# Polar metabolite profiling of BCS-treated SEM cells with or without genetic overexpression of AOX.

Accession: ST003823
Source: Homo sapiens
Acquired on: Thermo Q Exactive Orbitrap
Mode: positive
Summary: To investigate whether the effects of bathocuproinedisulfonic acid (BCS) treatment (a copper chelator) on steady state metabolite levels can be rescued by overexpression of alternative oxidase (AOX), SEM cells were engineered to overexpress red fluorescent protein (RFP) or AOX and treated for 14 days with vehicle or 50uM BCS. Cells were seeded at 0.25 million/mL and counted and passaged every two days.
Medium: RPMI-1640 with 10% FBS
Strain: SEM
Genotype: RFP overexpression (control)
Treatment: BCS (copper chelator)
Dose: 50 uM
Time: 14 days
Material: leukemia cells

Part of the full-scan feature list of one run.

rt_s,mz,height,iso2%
496,248.076,1.0e5,-
496,268.102,9.7e4,-
496,255.118,9.5e4,-
496,300.993,9.2e4,-
496,152.056,9.1e4,-
496,289.030,9.0e4,-
496,384.148,8.9e4,-
496,160.060,8.6e4,-
496,167.033,8.5e4,-
496,308.068,8.5e4,-
496,366.973,8.4e4,-
496,184.038,8.3e4,-
496,358.053,8.2e4,-
496,289.054,7.7e4,-
496,552.059,7.5e4,-
496,154.049,7.5e4,-
496,206.102,6.7e4,-
496,258.060,6.3e4,-
496,217.070,6.3e4,-
496,193.133,5.1e4,-
496,255.074,4.8e4,-
497,719.051,5.3e5,-
497,274.103,4.9e5,-
497,233.076,4.6e5,-
497,393.048,4.5e5,-
497,146.165,4.5e5,-
497,132.065,4.5e5,-
497,84.044,4.3e5,-
497,391.051,4.1e5,-
497,236.013,4.1e5,-
497,497.058,4.1e5,-
497,166.071,3.8e5,-
497,242.086,3.7e5,-
497,501.052,3.5e5,-
497,293.037,3.5e5,-
497,248.016,3.3e5,-
497,189.039,3.2e5,-
497,247.042,3.1e5,-
497,147.028,2.8e5,-
497,293.097,2.8e5,-
497,442.057,2.8e5,-
497,111.007,2.7e5,-
497,395.044,2.6e5,-
497,168.076,2.5e5,-
497,450.045,2.5e5,-
497,503.049,2.2e5,-
497,162.039,2.0e5,-
497,233.026,2.0e5,-
497,215.066,1.9e5,-
497,129.018,1.8e5,-
497,244.081,1.8e5,-
497,344.039,1.8e5,-
497,389.054,1.6e5,-
497,278.086,1.6e5,-
497,495.061,1.6e5,-
497,158.044,1.5e5,-
497,240.071,1.5e5,-
497,87.091,1.5e5,-
497,138.055,1.4e5,-
497,178.034,1.4e5,-
497,289.040,1.3e5,-
497,207.060,1.2e5,-
497,228.097,1.2e5,-
497,322.007,1.2e5,-
497,322.075,1.1e5,-
497,230.045,1.1e5,-
497,147.076,1.1e5,-
497,153.091,1.1e5,-
497,134.018,1.0e5,-
497,142.049,1.0e5,-
497,79.450,9.9e4,-
497,79.228,9.9e4,-
497,660.058,9.9e4,-
497,213.094,9.8e4,-
497,79.007,9.6e4,-
497,270.117,9.6e4,-
497,231.144,9.6e4,-
497,662.056,9.2e4,-
497,658.061,9.2e4,-
497,251.987,9.1e4,-
497,266.086,8.8e4,-
497,260.075,8.4e4,-
497,216.086,7.9e4,-
497,200.037,7.7e4,-
497,171.040,7.4e4,-
497,118.050,7.3e4,-
497,383.215,7.2e4,-
497,85.028,6.7e4,-
497,196.060,5.8e4,-
497,276.195,5.8e4,-
497,244.117,5.7e4,-
497,227.127,5.6e4,-
497,126.091,5.3e4,-
499,283.048,3.3e5,-
499,176.055,2.7e5,-
499,90.055,2.6e5,-
499,181.037,2.6e5,-
499,250.987,2.5e5,-
499,276.070,1.8e5,-
499,193.047,1.6e5,-
499,162.076,1.5e5,-
499,89.107,1.5e5,-
499,129.138,1.4e5,-
499,140.034,1.3e5,-
499,406.129,1.3e5,-
499,139.075,8.2e4,-
499,554.053,8.1e4,-
499,315.079,7.8e4,-
499,359.011,7.2e4,-
499,449.036,6.4e4,-
499,301.052,5.9e4,-
500,259.092,4.1e5,-
500,246.000,3.2e5,-
500,230.005,2.8e5,-
500,134.081,2.2e5,-
500,399.086,2.0e5,-
500,294.081,1.9e5,-
500,295.112,1.7e5,-
500,182.027,1.6e5,-
500,137.071,1.4e5,-
500,202.071,1.3e5,-
500,190.071,1.1e5,-
500,174.076,1.0e5,-
500,184.073,1.0e5,-
500,239.065,8.9e4,-
500,403.135,8.3e4,-
500,235.080,7.3e4,-
500,246.108,7.1e4,-
500,284.196,6.8e4,-
500,100.039,6.1e4,-
500,157.133,6.0e4,-
500,313.174,5.6e4,-
500,472.237,4.8e4,-
502,410.071,2.8e5,-
502,148.097,2.2e5,-
502,166.090,2.0e5,-
502,301.076,1.3e5,-
502,362.064,1.1e5,-
502,189.984,1.1e5,-
502,414.043,9.5e4,-
502,319.123,7.4e4,-
502,222.112,6.2e4,-
503,196.073,1.2e5,-
503,405.060,7.0e4,-
503,261.120,4.4e4,-
505,192.086,1.7e5,-
505,236.149,8.1e4,-
506,302.097,2.3e5,-
506,322.105,1.2e5,-
506,146.081,9.3e4,-
506,270.021,4.1e4,-
508,666.128,2.0e5,-
508,236.112,5.9e4,-
508,688.106,3.9e4,-
508,179.128,3.7e4,-
509,314.083,2.5e5,-
509,247.139,2.4e5,-
509,185.128,8.3e4,-
509,285.057,4.1e4,-
509,332.074,3.9e4,-
511,219.097,2.9e5,-
511,563.107,1.7e5,-
511,291.068,6.7e4,-
511,151.111,5.8e4,-
511,347.056,5.3e4,-
511,147.091,5.3e4,-
511,330.057,4.8e4,-
511,158.117,4.8e4,-
511,307.025,4.4e4,-
511,221.138,3.8e4,-
512,135.101,4.8e5,-
512,123.988,1.7e5,-
512,185.963,1.4e5,-
512,205.118,1.1e5,-
512,143.995,6.0e4,-
512,346.122,5.3e4,-
512,201.087,5.3e4,-
514,191.102,1.5e5,-
514,187.107,8.7e4,-
514,344.106,8.0e4,-
514,293.083,5.4e4,-
515,185.055,1.6e5,-
515,225.048,1.5e5,-
515,316.117,5.1e4,-
515,252.143,4.7e4,-
515,280.101,3.9e4,-
517,274.091,3.9e5,-
517,348.067,1.3e5,-
517,319.062,9.9e4,-
517,581.007,6.8e4,-
517,139.018,5.4e4,-
517,196.126,4.8e4,-
517,167.045,4.4e4,-
517,125.096,4.1e4,-
517,236.997,4.1e4,-
518,292.102,3.4e5,-
518,124.072,1.9e5,-
518,164.066,9.6e4,-
518,230.174,4.2e4,-
518,127.080,3.9e4,-
